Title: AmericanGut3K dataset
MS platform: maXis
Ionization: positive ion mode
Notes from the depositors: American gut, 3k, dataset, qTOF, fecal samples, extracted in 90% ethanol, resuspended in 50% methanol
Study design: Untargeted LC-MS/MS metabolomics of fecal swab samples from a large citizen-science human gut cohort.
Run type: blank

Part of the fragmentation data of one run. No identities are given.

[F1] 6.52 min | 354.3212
75.0264; 0.077
77.0059; 0.179
89.0418; 0.041
93.0364; 0.037
95.0155; 0.146
97.0992; 0.033
99.0604; 0.043
113.0765; 0.077
117.0734; 0.112
129.0704; 0.045
131.0872; 0.104
135.0836; 0.036
147.0825; 0.091
295.2791; 0.040
313.2912; 0.225
314.2977; 0.064
331.3029; 1.000
332.3044; 0.218
333.3017; 0.050
339.2312; 0.043
349.3099; 0.154
354.3184; 0.526

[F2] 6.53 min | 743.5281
125.0187; 0.062
143.0135; 0.159
157.0274; 0.110
229.0029; 0.057
277.2072; 0.055
351.2155; 0.055
367.2644; 1.000
368.2682; 0.226
369.2630; 0.087
381.2440; 0.205
382.2534; 0.063
383.2609; 0.259
384.2635; 0.057
397.2401; 0.349
398.2483; 0.083
399.2542; 0.726
400.2555; 0.252
401.2630; 0.085
740.3959; 0.096
740.4313; 0.060
741.4435; 0.223
743.5334; 0.056

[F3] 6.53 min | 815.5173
101.0583; 0.097
121.0992; 0.068
135.1139; 0.069
184.0745; 0.076
242.2838; 0.061
243.1211; 0.079
267.2704; 0.078
338.2389; 0.082
367.2659; 0.059
381.2403; 0.071
451.2806; 0.065
459.2658; 0.077
513.3637; 0.071
515.3173; 0.062
517.3417; 0.064
529.3149; 0.059
697.4291; 0.102
811.4124; 0.269
811.5522; 0.080
812.4430; 0.325
813.4584; 0.246
815.5113; 1.000

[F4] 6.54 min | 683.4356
153.0030; 0.117
171.0144; 0.140
321.2412; 0.060
337.2312; 0.546
338.2384; 0.113
339.2461; 0.061
353.2864; 0.057
367.2637; 0.651
368.2679; 0.249
369.2746; 0.083
381.2522; 0.069
383.2564; 0.104
403.2793; 0.056
441.2976; 0.056
561.3357; 0.054
597.3265; 0.056
621.3644; 0.055
680.4991; 0.056
681.3815; 0.395
681.5107; 0.055
681.5733; 0.071
683.4357; 1.000

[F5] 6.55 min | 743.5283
125.0210; 0.066
143.0129; 0.101
157.0295; 0.060
199.0404; 0.072
227.0712; 0.044
365.2486; 0.070
367.2651; 1.000
368.2696; 0.247
369.2647; 0.084
381.2416; 0.194
382.2456; 0.100
383.2585; 0.229
384.2561; 0.061
395.2950; 0.053
397.2382; 0.277
398.2426; 0.063
399.2527; 0.781
400.2552; 0.189
401.2558; 0.042
740.3934; 0.070
740.4359; 0.062
741.4368; 0.229

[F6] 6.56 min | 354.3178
75.0253; 0.083
77.0057; 0.154
85.1002; 0.054
93.0368; 0.047
95.0153; 0.155
99.0632; 0.048
113.0776; 0.066
117.0728; 0.094
127.0947; 0.040
131.0876; 0.102
135.0831; 0.051
141.1105; 0.042
147.0825; 0.073
295.2810; 0.062
313.2920; 0.248
314.2956; 0.078
331.3028; 1.000
332.3065; 0.231
339.2312; 0.062
349.3137; 0.143
352.3079; 0.051
354.3186; 0.471

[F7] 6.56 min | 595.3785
77.0051; 0.052
171.0107; 0.037
191.1833; 0.034
197.0110; 0.028
249.2524; 0.046
267.2649; 0.056
268.2683; 0.033
281.2478; 0.034
327.2711; 0.151
328.2734; 0.060
415.2800; 0.063
433.2943; 0.082
473.2923; 0.045
475.2988; 0.048
533.3065; 0.066
535.2920; 0.042
535.3286; 0.093
536.3317; 0.037
592.4482; 0.029
593.3337; 0.242
593.5278; 0.117
595.3812; 1.000

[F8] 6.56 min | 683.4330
133.0874; 0.049
153.0043; 0.095
153.0541; 0.058
171.0141; 0.147
199.0395; 0.050
242.2836; 0.075
321.2398; 0.073
337.2359; 0.503
338.2408; 0.118
367.2648; 0.592
368.2648; 0.177
381.2420; 0.104
383.2612; 0.143
384.2594; 0.060
401.2500; 0.048
403.2689; 0.137
621.3694; 0.117
622.3731; 0.064
680.3649; 0.086
681.3835; 0.410
681.5701; 0.059
683.4348; 1.000

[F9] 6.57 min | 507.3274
138.0070; 0.028
145.1014; 0.025
152.9979; 0.028
155.0669; 0.040
171.0149; 0.027
172.0185; 0.028
221.1460; 0.027
289.2503; 0.030
347.7365; 0.038
368.2874; 0.031
387.2517; 0.043
389.2647; 0.047
421.2181; 0.039
447.2652; 0.036
449.2870; 0.059
450.2950; 0.034
471.3669; 0.039
472.3740; 0.028
504.3279; 0.036
505.2737; 0.043
505.3179; 0.048
507.3292; 1.000

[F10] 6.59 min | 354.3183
75.0254; 0.068
77.0047; 0.233
95.0151; 0.096
97.0988; 0.040
99.0615; 0.049
113.0808; 0.049
117.0720; 0.135
118.0760; 0.024
129.0740; 0.027
131.0882; 0.115
147.0837; 0.076
149.0992; 0.027
295.2815; 0.042
313.2919; 0.354
314.2933; 0.056
331.3030; 1.000
332.3062; 0.224
333.2969; 0.058
339.2386; 0.026
349.3106; 0.106
352.2167; 0.025
354.3197; 0.512

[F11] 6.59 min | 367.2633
109.1009; 0.009
127.1501; 0.010
143.0522; 0.012
196.9865; 0.012
197.0121; 0.028
210.9863; 0.012
214.0110; 0.010
214.9928; 0.010
228.9987; 0.022
247.0105; 0.011
247.2464; 0.011
263.1686; 0.010
284.0815; 0.010
329.2596; 0.010
329.2932; 0.015
335.2616; 0.014
349.3034; 0.011
351.2704; 0.013
365.1961; 0.014
365.2337; 0.018
365.2609; 0.024
367.2635; 1.000

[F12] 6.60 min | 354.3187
75.0258; 0.051
77.0052; 0.134
79.0197; 0.021
95.0150; 0.115
99.0619; 0.070
103.0566; 0.044
117.0732; 0.079
129.0696; 0.030
131.0869; 0.111
145.1032; 0.025
147.0836; 0.051
161.0928; 0.023
295.2803; 0.050
313.2916; 0.188
314.2946; 0.092
331.3014; 1.000
332.3055; 0.260
333.3026; 0.028
349.3102; 0.049
350.3125; 0.028
352.3066; 0.023
354.3181; 0.507

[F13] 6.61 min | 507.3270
89.0605; 0.019
107.0762; 0.015
153.0036; 0.029
154.9976; 0.015
171.0171; 0.032
183.0501; 0.015
221.1005; 0.017
225.2745; 0.015
239.1155; 0.038
240.1118; 0.015
243.1234; 0.016
298.1496; 0.016
389.2619; 0.026
421.2093; 0.023
447.2742; 0.034
449.2913; 0.016
471.3628; 0.019
471.4002; 0.015
505.2669; 0.015
505.3125; 0.062
505.3875; 0.030
507.3301; 1.000

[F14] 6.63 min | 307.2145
121.0131; 0.584
122.0136; 0.084
137.0084; 0.475
139.0052; 0.055
139.0242; 0.069
140.0207; 0.049
153.0025; 0.415
154.0069; 0.049
155.0189; 0.243
156.0207; 0.056
171.0140; 0.972
172.0140; 0.085
205.1089; 0.065
221.0967; 0.056
223.1180; 0.417
224.1215; 0.112
225.1118; 0.043
239.1122; 0.159
289.2023; 0.077
305.2071; 0.097
305.2461; 0.762
307.2127; 1.000

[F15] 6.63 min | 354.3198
75.0264; 0.030
77.0053; 0.127
79.0200; 0.031
95.0150; 0.117
97.1019; 0.033
99.0624; 0.047
117.0733; 0.082
127.0914; 0.027
131.0880; 0.095
132.0906; 0.028
135.0836; 0.028
145.1031; 0.054
147.0834; 0.071
295.2802; 0.064
313.2925; 0.244
314.2920; 0.054
331.3018; 1.000
332.3054; 0.180
333.3050; 0.044
349.3107; 0.077
350.3154; 0.033
354.3191; 0.543

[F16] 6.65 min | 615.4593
121.0148; 0.053
137.0070; 0.035
153.0014; 0.029
171.0130; 0.042
179.0009; 0.048
194.9953; 0.053
197.0126; 0.057
213.0041; 0.043
223.1174; 0.044
229.0006; 0.114
242.2846; 0.055
307.2117; 0.350
308.2133; 0.073
309.2121; 0.040
319.2235; 1.000
320.2261; 0.169
321.2359; 0.092
327.2712; 0.029
335.2227; 0.047
365.1989; 0.039
433.2986; 0.045
615.4674; 0.102

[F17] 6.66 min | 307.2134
113.0978; 0.024
121.0140; 0.160
137.0082; 0.164
138.0061; 0.022
139.0231; 0.023
153.0031; 0.167
155.0194; 0.072
156.0181; 0.021
171.0133; 0.275
173.0132; 0.024
205.1072; 0.041
221.1059; 0.036
223.1198; 0.195
224.1193; 0.049
239.1120; 0.114
240.1122; 0.045
289.1986; 0.032
290.2059; 0.021
305.1552; 0.028
305.2456; 0.792
305.2994; 0.021
307.2126; 1.000

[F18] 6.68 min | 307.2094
91.0539; 0.031
121.0131; 0.354
137.0076; 0.428
139.0174; 0.040
153.0034; 0.233
154.0030; 0.102
155.0155; 0.148
157.0146; 0.050
171.0139; 0.537
172.0139; 0.128
205.1064; 0.040
223.1177; 0.455
224.1197; 0.072
225.1181; 0.039
239.1146; 0.229
240.1138; 0.064
241.1108; 0.035
273.2563; 0.031
305.1985; 0.039
305.2452; 0.963
305.3043; 0.038
307.2105; 1.000

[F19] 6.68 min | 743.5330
125.0210; 0.050
133.0866; 0.025
143.0137; 0.116
144.0187; 0.025
157.0288; 0.064
171.0434; 0.023
199.0386; 0.034
365.2458; 0.025
367.2651; 1.000
368.2660; 0.258
369.2661; 0.045
381.2445; 0.026
383.2597; 0.032
385.2969; 0.022
395.2924; 0.037
397.2379; 0.158
398.2422; 0.055
399.2545; 0.619
400.2549; 0.136
401.2566; 0.030
740.3897; 0.042
741.4015; 0.063

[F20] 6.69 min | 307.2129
118.9982; 0.050
121.0122; 0.179
137.0084; 0.434
138.0106; 0.045
139.0085; 0.044
153.0030; 0.341
154.0027; 0.026
155.0189; 0.166
156.0192; 0.046
157.0208; 0.033
171.0139; 0.577
172.0134; 0.042
173.0097; 0.024
221.1013; 0.030
223.1188; 0.260
224.1166; 0.074
239.1134; 0.179
289.1950; 0.028
305.1535; 0.046
305.2450; 0.765
305.3020; 0.029
307.2102; 1.000

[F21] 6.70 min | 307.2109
85.0643; 0.042
118.9967; 0.057
121.0135; 0.369
123.0111; 0.036
123.0804; 0.031
137.0074; 0.397
138.0089; 0.054
153.0025; 0.258
154.0024; 0.072
155.0190; 0.248
171.0144; 0.674
172.0131; 0.033
205.1044; 0.035
221.1039; 0.051
223.1198; 0.319
239.1119; 0.201
240.1144; 0.028
289.2020; 0.097
290.2109; 0.033
305.1586; 0.035
305.2449; 0.984
307.2131; 1.000

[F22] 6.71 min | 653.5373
137.0083; 0.127
153.0034; 0.310
155.0183; 0.112
171.0137; 1.000
172.0156; 0.109
173.0114; 0.065
327.2692; 0.153
337.2350; 0.273
338.2393; 0.095
367.2606; 0.073
368.2618; 0.065
385.2576; 0.072
403.2674; 0.214
404.2728; 0.073
405.2849; 0.096
407.2985; 0.098
635.5261; 0.205
636.5305; 0.097
637.5420; 0.247
638.5430; 0.070
651.3752; 0.119
653.5355; 0.875

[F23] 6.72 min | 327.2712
77.0053; 0.280
78.0046; 0.012
81.0686; 0.011
83.0857; 0.011
95.0155; 0.203
95.0849; 0.009
96.0152; 0.009
97.1016; 0.013
111.1164; 0.010
113.0256; 0.015
115.0566; 0.007
131.0518; 0.007
143.0874; 0.006
147.0833; 0.011
173.1014; 0.006
245.1951; 0.008
249.2576; 0.021
307.2109; 0.007
309.2621; 0.045
310.2669; 0.011
311.2764; 0.007
327.2715; 1.000

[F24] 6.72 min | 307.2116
99.0420; 0.027
109.0629; 0.026
118.9978; 0.041
121.0125; 0.280
123.0123; 0.040
137.0074; 0.283
139.0211; 0.057
153.0034; 0.282
154.0037; 0.028
155.0189; 0.249
156.0194; 0.039
171.0143; 0.520
173.0128; 0.051
205.1063; 0.049
223.1184; 0.337
239.1119; 0.178
289.2015; 0.073
290.2015; 0.044
305.1568; 0.071
305.2447; 0.940
305.2938; 0.033
307.2122; 1.000

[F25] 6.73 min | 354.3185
75.0263; 0.041
77.0053; 0.127
79.0192; 0.022
93.0365; 0.020
95.0159; 0.114
97.0994; 0.021
113.0802; 0.027
117.0732; 0.076
118.0744; 0.023
129.0723; 0.029
131.0883; 0.093
135.0844; 0.029
147.0831; 0.063
295.2847; 0.047
313.2901; 0.219
314.2952; 0.060
331.3022; 1.000
332.3051; 0.270
333.3041; 0.055
349.3155; 0.096
350.3151; 0.025
354.3199; 0.532

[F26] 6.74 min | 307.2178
81.0705; 0.027
83.0819; 0.023
85.0662; 0.030
121.0146; 0.207
137.0084; 0.265
139.0049; 0.023
139.0237; 0.032
153.0031; 0.250
155.0198; 0.129
156.0185; 0.044
171.0138; 0.383
172.0159; 0.038
173.0133; 0.024
205.1121; 0.036
221.1048; 0.024
223.1170; 0.302
224.1188; 0.113
239.1112; 0.128
289.1912; 0.044
305.1560; 0.043
305.2450; 1.000
305.3082; 0.028

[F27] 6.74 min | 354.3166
75.0257; 0.065
77.0055; 0.172
89.0405; 0.028
93.0364; 0.022
95.0150; 0.106
99.0640; 0.023
113.0782; 0.042
117.0722; 0.110
131.0871; 0.140
135.0865; 0.026
147.0829; 0.086
148.0880; 0.027
149.1010; 0.040
295.2809; 0.064
313.2911; 0.252
314.2922; 0.071
331.3035; 1.000
332.3054; 0.259
333.3037; 0.055
349.3102; 0.088
350.3182; 0.042
354.3200; 0.519

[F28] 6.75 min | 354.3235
75.0258; 0.103
77.0050; 0.183
93.0366; 0.032
95.0160; 0.124
99.0618; 0.049
113.0783; 0.036
117.0718; 0.101
121.0670; 0.048
129.0724; 0.024
131.0881; 0.086
145.1059; 0.025
147.0833; 0.045
295.2786; 0.036
313.2921; 0.311
314.2952; 0.050
331.3026; 1.000
332.3059; 0.221
333.3071; 0.045
349.3131; 0.087
350.3135; 0.030
352.3076; 0.039
354.3185; 0.528

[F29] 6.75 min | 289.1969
93.0555; 0.015
115.0726; 0.015
118.9977; 0.124
121.0126; 0.349
137.0082; 0.494
138.0091; 0.074
139.0164; 0.043
153.0029; 0.451
154.0023; 0.065
155.0197; 0.370
156.0174; 0.041
157.0142; 0.016
171.0139; 1.000
172.0106; 0.061
173.0120; 0.053
205.1078; 0.042
221.0998; 0.033
223.1181; 0.581
224.1188; 0.109
225.1182; 0.030
239.1138; 0.267
240.1113; 0.075

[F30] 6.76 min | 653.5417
134.9933; 0.037
137.0078; 0.160
153.0033; 0.360
155.0177; 0.091
171.0136; 0.677
172.0122; 0.079
327.2701; 0.109
329.2860; 0.047
337.2354; 0.270
338.2370; 0.051
367.2652; 0.111
385.2564; 0.037
403.2696; 0.289
404.2737; 0.095
405.2830; 0.093
407.2995; 0.083
635.5279; 0.184
636.5272; 0.098
637.5406; 0.187
638.5384; 0.073
651.3715; 0.166
653.5369; 1.000

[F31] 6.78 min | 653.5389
134.9920; 0.049
137.0084; 0.066
153.0034; 0.287
155.0185; 0.042
171.0135; 0.583
172.0129; 0.072
173.0133; 0.047
323.2465; 0.045
327.2707; 0.076
337.2336; 0.256
367.2640; 0.072
385.2570; 0.039
403.2697; 0.181
404.2711; 0.060
405.2798; 0.084
635.5252; 0.175
636.5259; 0.113
637.5396; 0.162
638.5366; 0.046
651.3723; 0.159
651.5131; 0.046
653.5368; 1.000

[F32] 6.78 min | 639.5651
118.9968; 0.072
121.0135; 0.099
137.0069; 0.252
138.0085; 0.040
153.0030; 0.293
154.0039; 0.060
155.0182; 0.177
171.0136; 0.646
172.0162; 0.064
173.0156; 0.040
307.2121; 0.049
337.2354; 0.056
367.2665; 0.052
389.2904; 0.053
391.3062; 0.117
405.2877; 0.103
407.2985; 0.383
408.3022; 0.074
601.4855; 0.052
637.3578; 0.214
637.5422; 0.131
639.5566; 1.000

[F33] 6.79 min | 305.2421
91.0542; 0.022
107.0468; 0.017
107.0841; 0.024
111.0808; 0.019
118.9975; 0.016
121.0132; 0.193
122.9919; 0.019
137.0081; 0.326
137.0634; 0.025
139.0229; 0.031
141.1245; 0.018
153.0033; 0.331
155.0207; 0.110
156.8991; 0.017
171.0137; 0.641
172.0153; 0.030
205.1047; 0.062
223.1186; 0.236
239.1116; 0.040
289.1974; 0.029
303.2337; 0.037
305.2446; 1.000

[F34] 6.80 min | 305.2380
95.9534; 0.047
118.9979; 0.089
121.0128; 0.313
124.9049; 0.041
137.0071; 0.570
153.0036; 0.584
155.0185; 0.319
158.9443; 0.040
171.0139; 1.000
172.0182; 0.076
203.1354; 0.056
205.0948; 0.089
210.9762; 0.047
212.2375; 0.051
223.1180; 0.404
235.0584; 0.044
238.0754; 0.042
239.1115; 0.306
275.8827; 0.052
289.2054; 0.069
303.2302; 0.099
303.3088; 0.036

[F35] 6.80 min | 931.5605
175.1446; 0.104
180.9782; 0.104
194.9925; 0.143
197.0121; 0.099
213.0082; 0.192
238.9979; 0.086
242.2859; 0.061
281.2528; 0.067
287.1090; 0.066
557.3315; 0.069
677.4831; 0.088
793.4973; 0.062
926.9551; 0.065
927.4813; 0.082
927.6048; 0.109
927.7048; 0.076
928.5073; 0.143
928.6664; 0.066
929.0076; 0.074
929.4161; 0.074
929.4552; 0.067
931.5631; 1.000

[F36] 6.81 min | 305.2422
119.0200; 0.008
121.0130; 0.083
137.0093; 0.099
138.0079; 0.014
153.0033; 0.095
154.0114; 0.008
155.0180; 0.086
169.1560; 0.007
171.0149; 0.149
173.0204; 0.009
214.1295; 0.008
221.1015; 0.021
223.1180; 0.116
238.1050; 0.007
239.1105; 0.065
240.1059; 0.010
289.1576; 0.007
289.1848; 0.010
289.2108; 0.007
294.9381; 0.008
303.2279; 0.023
305.2448; 1.000

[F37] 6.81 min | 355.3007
75.0261; 0.047
77.0054; 0.114
79.0205; 0.041
93.0373; 0.038
95.0154; 0.196
97.1007; 0.043
99.0611; 0.087
103.0562; 0.034
117.0736; 0.143
129.0726; 0.033
131.0886; 0.077
147.0829; 0.039
295.2794; 0.049
313.2910; 0.210
314.2951; 0.040
331.3025; 1.000
332.3072; 0.257
333.3001; 0.072
337.2928; 0.044
349.3093; 0.064
353.3623; 0.040
355.3052; 0.482

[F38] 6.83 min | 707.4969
117.0915; 0.015
171.0141; 0.022
309.2613; 0.016
327.2687; 0.055
328.2711; 0.042
365.2518; 0.047
367.2642; 1.000
368.2660; 0.096
369.2749; 0.017
395.3057; 0.025
523.4084; 0.015
529.3596; 0.020
589.3708; 0.022
590.3618; 0.017
647.3748; 0.028
649.3722; 0.030
650.3810; 0.016
704.4252; 0.026
704.5524; 0.017
705.4409; 0.038
705.5145; 0.044
707.4938; 0.319

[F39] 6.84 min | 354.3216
75.0247; 0.063
77.0055; 0.213
79.0203; 0.039
89.0408; 0.029
95.0151; 0.165
111.0630; 0.028
113.0773; 0.068
117.0726; 0.095
121.0682; 0.027
131.0879; 0.113
143.0926; 0.031
147.0829; 0.083
163.1114; 0.032
295.2825; 0.059
301.2637; 0.040
313.2934; 0.242
314.2948; 0.089
331.3031; 1.000
332.3072; 0.210
333.3037; 0.040
349.3118; 0.052
354.3184; 0.489

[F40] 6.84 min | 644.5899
118.9959; 0.089
121.0134; 0.454
137.0081; 0.623
138.0099; 0.168
139.0047; 0.149
153.0026; 0.719
154.0074; 0.098
155.0192; 0.281
171.0134; 1.000
172.0133; 0.119
173.0119; 0.093
267.2663; 0.111
335.2173; 0.125
373.2967; 0.088
391.3059; 0.718
392.3058; 0.262
407.3012; 0.185
408.2971; 0.146
641.5600; 0.402
642.4767; 0.123
642.5681; 0.192
644.5923; 0.967

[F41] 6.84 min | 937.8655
164.9861; 0.088
179.0006; 0.209
180.0003; 0.067
180.9794; 0.126
194.9955; 0.273
195.9967; 0.076
197.0122; 0.309
198.9901; 0.125
210.9900; 0.080
213.0058; 0.241
214.0056; 0.073
214.9877; 0.091
229.0003; 0.251
230.0006; 0.061
247.0115; 0.090
373.3201; 0.077
435.2783; 0.121
579.3713; 0.062
699.4098; 0.069
819.4573; 0.076
935.5011; 0.061
937.8601; 1.000

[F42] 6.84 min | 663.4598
121.0125; 0.172
133.0838; 0.047
137.0077; 0.169
153.0038; 0.163
155.0189; 0.087
171.0134; 0.289
242.2795; 0.046
319.2272; 0.083
321.2402; 0.293
322.2427; 0.046
335.2217; 0.048
337.2380; 0.040
351.2208; 0.056
367.2633; 0.669
368.2677; 0.141
391.3074; 0.223
392.2974; 0.080
607.3494; 0.042
643.5891; 0.652
644.5930; 0.127
661.4922; 0.064
663.4659; 1.000

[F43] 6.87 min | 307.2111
118.9988; 0.062
121.0128; 0.325
122.0129; 0.049
127.1134; 0.024
137.0087; 0.358
138.0078; 0.099
139.0258; 0.042
153.0021; 0.284
154.0058; 0.030
155.0165; 0.081
156.0175; 0.039
171.0127; 0.491
172.0137; 0.077
205.1057; 0.042
223.1189; 0.287
224.1188; 0.062
239.1141; 0.142
240.1170; 0.056
289.2029; 0.055
305.1591; 0.055
305.2449; 1.000
307.2117; 0.827

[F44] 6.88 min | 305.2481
91.0605; 0.011
118.9946; 0.023
121.0136; 0.105
137.0073; 0.142
138.0031; 0.010
139.0264; 0.026
140.1026; 0.016
153.0024; 0.131
154.0062; 0.020
155.0182; 0.068
157.0669; 0.009
171.0138; 0.193
172.0123; 0.013
205.1091; 0.021
212.2339; 0.012
223.1174; 0.169
239.1127; 0.072
245.8862; 0.015
289.2016; 0.024
294.7368; 0.009
303.2288; 0.017
305.2448; 1.000

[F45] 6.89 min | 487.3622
118.9933; 0.064
119.9971; 0.054
137.0072; 0.093
140.0670; 0.051
153.0025; 0.153
154.0026; 0.058
155.0181; 0.176
171.0139; 0.434
221.0965; 0.047
223.1246; 0.050
239.1119; 0.344
240.1084; 0.062
315.1735; 0.040
329.2045; 0.042
407.3011; 0.108
467.3365; 0.070
469.3517; 0.200
470.3572; 0.105
485.1182; 0.042
485.2694; 0.078
485.3581; 0.098
487.3611; 1.000

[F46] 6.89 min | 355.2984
75.0259; 0.143
77.0051; 0.250
95.0147; 0.259
99.0633; 0.034
111.0637; 0.043
113.0314; 0.042
113.0766; 0.082
117.0724; 0.178
121.0672; 0.036
123.1153; 0.038
131.0872; 0.111
147.0798; 0.070
295.2804; 0.042
313.2925; 0.165
314.2935; 0.055
331.3026; 1.000
332.3080; 0.315
337.2786; 0.035
349.3116; 0.098
353.2849; 0.049
353.3519; 0.057
355.2990; 0.625

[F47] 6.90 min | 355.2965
75.0268; 0.085
77.0051; 0.266
79.0198; 0.058
83.0848; 0.041
93.0375; 0.054
95.0153; 0.234
97.0996; 0.079
99.0616; 0.086
107.0544; 0.051
113.0770; 0.065
117.0735; 0.115
127.0960; 0.035
131.0881; 0.127
145.1037; 0.045
147.0836; 0.050
295.2810; 0.083
313.2923; 0.321
314.2951; 0.093
331.3028; 1.000
332.3070; 0.316
333.3063; 0.078
349.3135; 0.118

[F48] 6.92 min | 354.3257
75.0260; 0.060
77.0059; 0.231
93.0380; 0.034
95.0153; 0.186
99.0627; 0.066
107.0524; 0.046
113.0757; 0.033
117.0716; 0.114
121.0704; 0.040
127.0954; 0.033
129.0740; 0.059
131.0885; 0.115
135.0828; 0.045
145.1050; 0.036
147.0821; 0.112
295.2850; 0.066
313.2908; 0.217
314.2901; 0.086
331.3021; 1.000
332.3041; 0.205
333.3001; 0.045
349.3151; 0.123

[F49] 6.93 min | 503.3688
99.0798; 0.056
108.0850; 0.089
117.0908; 1.000
137.0080; 0.081
146.1112; 0.087
171.0134; 0.286
175.1060; 0.056
175.1338; 0.764
176.1384; 0.088
204.1532; 0.126
233.1740; 0.187
239.1143; 0.145
281.2513; 0.099
291.2187; 0.073
321.2805; 0.059
339.2315; 0.064
471.3658; 0.066
483.3309; 0.074
484.3364; 0.094
484.3712; 0.088
485.3419; 0.076
501.3404; 0.191

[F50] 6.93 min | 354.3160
75.0264; 0.184
77.0053; 0.257
83.0875; 0.041
85.0480; 0.057
85.1009; 0.046
89.0405; 0.076
93.0361; 0.045
95.0158; 0.064
97.1012; 0.047
99.0619; 0.096
101.0400; 0.050
107.0492; 0.048
113.0774; 0.114
117.0735; 0.205
131.0889; 0.120
147.0816; 0.050
295.2850; 0.055
313.2922; 0.266
331.3046; 1.000
332.3083; 0.206
349.3170; 0.087
354.3185; 0.653

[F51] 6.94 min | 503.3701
99.0798; 0.092
101.0953; 0.064
108.0865; 0.095
117.0904; 1.000
137.0094; 0.090
146.1095; 0.155
153.0009; 0.101
171.0157; 0.220
175.1327; 0.620
176.1360; 0.123
193.1427; 0.088
233.1736; 0.292
234.1812; 0.070
239.1142; 0.217
291.2178; 0.116
323.2397; 0.072
339.2346; 0.080
483.3372; 0.120
484.3315; 0.109
485.3409; 0.089
501.3436; 0.301
503.3748; 0.127

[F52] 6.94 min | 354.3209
75.0264; 0.077
77.0051; 0.209
79.0217; 0.039
95.0154; 0.114
99.0625; 0.031
107.0521; 0.037
117.0720; 0.069
129.0721; 0.031
131.0878; 0.123
135.0820; 0.035
145.1036; 0.038
147.0826; 0.083
295.2841; 0.048
313.2925; 0.282
314.2955; 0.062
331.3021; 1.000
332.3063; 0.314
333.3052; 0.042
335.2932; 0.032
349.3138; 0.090
350.3190; 0.048
354.3173; 0.548

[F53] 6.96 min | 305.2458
121.0131; 0.125
121.1024; 0.008
137.0084; 0.099
139.0253; 0.027
140.1123; 0.010
153.0032; 0.153
154.0014; 0.016
155.0194; 0.058
171.0141; 0.204
176.7959; 0.010
205.1105; 0.021
209.1860; 0.008
221.1004; 0.018
223.1176; 0.082
224.1140; 0.010
239.1128; 0.021
245.1156; 0.008
265.2189; 0.010
271.2449; 0.010
289.2085; 0.014
303.2245; 0.026
305.2445; 1.000

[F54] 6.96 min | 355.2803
75.0255; 0.137
77.0050; 0.302
79.0222; 0.044
93.0362; 0.051
95.0158; 0.233
97.1015; 0.082
99.0621; 0.133
107.0509; 0.041
113.0787; 0.068
117.0728; 0.209
121.0687; 0.043
125.1360; 0.039
131.0884; 0.251
147.0844; 0.060
295.2797; 0.053
313.2936; 0.290
314.2992; 0.093
315.2924; 0.045
331.3046; 1.000
332.3041; 0.252
333.3048; 0.087
349.3123; 0.130

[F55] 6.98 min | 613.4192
121.0131; 0.117
137.0081; 0.119
153.0025; 0.082
155.0190; 0.037
171.0137; 0.101
179.0023; 0.056
194.9949; 0.068
197.0125; 0.079
210.9924; 0.032
213.0050; 0.076
223.1174; 0.192
229.0019; 0.054
239.1129; 0.057
281.1052; 0.048
289.2021; 0.091
307.2126; 1.000
308.2148; 0.307
309.2088; 0.075
365.1995; 0.049
433.3010; 0.099
434.3011; 0.054
595.5494; 0.035

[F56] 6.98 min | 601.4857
133.0842; 0.039
164.9866; 0.048
179.0032; 0.098
180.9781; 0.057
194.9967; 0.160
195.9975; 0.051
196.9709; 0.049
197.0117; 0.153
198.0098; 0.047
198.9916; 0.094
213.0059; 0.232
214.0079; 0.041
214.9867; 0.094
229.0006; 0.180
231.0173; 0.047
247.0124; 0.042
267.0870; 0.083
281.1058; 0.050
305.2396; 0.034
319.2240; 0.035
599.4476; 0.093
601.4879; 1.000

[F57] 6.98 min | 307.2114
121.0135; 0.189
122.0141; 0.040
137.0078; 0.214
138.9883; 0.013
139.0250; 0.018
153.0033; 0.222
154.0032; 0.028
155.0179; 0.117
156.0164; 0.012
171.0135; 0.339
172.0123; 0.037
173.0133; 0.016
205.1038; 0.018
223.1182; 0.223
224.1182; 0.051
239.1118; 0.122
240.1140; 0.033
289.2017; 0.048
290.2086; 0.011
305.1579; 0.013
305.2448; 0.687
307.2116; 1.000

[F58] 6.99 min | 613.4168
121.0133; 0.121
137.0084; 0.101
153.0034; 0.076
155.0197; 0.029
171.0135; 0.095
179.0004; 0.029
194.9960; 0.062
197.0120; 0.064
210.9924; 0.038
213.0067; 0.082
214.9861; 0.030
223.1174; 0.149
229.0022; 0.062
239.1123; 0.095
281.1068; 0.060
289.2008; 0.070
307.2123; 1.000
308.2142; 0.259
309.2080; 0.067
365.2021; 0.036
433.2993; 0.090
434.3042; 0.043

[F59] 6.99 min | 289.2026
118.9968; 0.072
121.0136; 0.440
122.0130; 0.058
123.0100; 0.044
137.0081; 0.434
138.0092; 0.074
139.0236; 0.102
153.0028; 0.417
154.0014; 0.054
155.0188; 0.341
156.0191; 0.045
157.0141; 0.022
171.0138; 1.000
172.0135; 0.157
173.0128; 0.041
205.1071; 0.049
221.1014; 0.058
223.1180; 0.766
224.1192; 0.172
239.1125; 0.506
240.1142; 0.089
241.1130; 0.022

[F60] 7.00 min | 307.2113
118.9970; 0.035
121.0132; 0.176
137.0088; 0.278
138.0113; 0.031
139.0070; 0.029
139.0247; 0.026
153.0033; 0.169
154.0037; 0.026
155.0165; 0.089
156.0197; 0.022
171.0133; 0.325
172.0142; 0.052
173.0130; 0.029
205.1069; 0.029
221.1023; 0.035
223.1169; 0.280
224.1178; 0.023
239.1123; 0.143
240.1140; 0.031
289.2027; 0.055
305.2455; 0.861
307.2121; 1.000

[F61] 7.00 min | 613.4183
121.0127; 0.094
137.0081; 0.140
153.0036; 0.085
171.0143; 0.094
179.0008; 0.072
194.9957; 0.059
197.0112; 0.070
205.1054; 0.038
213.0068; 0.083
221.1032; 0.039
223.1186; 0.166
229.0014; 0.062
239.1127; 0.105
281.1076; 0.058
289.1998; 0.067
307.2124; 1.000
308.2136; 0.235
309.2137; 0.076
365.2002; 0.046
433.2999; 0.129
434.3005; 0.040
577.4032; 0.037

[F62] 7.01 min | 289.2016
118.9979; 0.065
121.0138; 0.432
122.0133; 0.032
137.0086; 0.523
138.0066; 0.072
139.0022; 0.022
139.0235; 0.070
153.0033; 0.594
154.0045; 0.075
155.0184; 0.360
156.0195; 0.053
171.0143; 1.000
172.0151; 0.081
173.0143; 0.050
189.0245; 0.029
205.1082; 0.046
221.0995; 0.039
223.1187; 0.472
224.1177; 0.119
239.1128; 0.280
240.1121; 0.049
241.1093; 0.021

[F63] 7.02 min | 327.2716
77.0052; 0.522
78.0073; 0.022
95.0159; 0.270
95.0853; 0.017
96.0159; 0.021
113.0288; 0.025
117.0385; 0.040
121.0134; 0.029
131.0516; 0.023
137.0104; 0.032
145.0682; 0.041
153.0040; 0.021
159.0824; 0.026
171.0143; 0.039
223.1148; 0.019
249.2586; 0.035
250.2598; 0.021
307.2134; 0.046
309.2592; 0.078
310.2655; 0.018
317.2489; 0.018
327.2714; 1.000
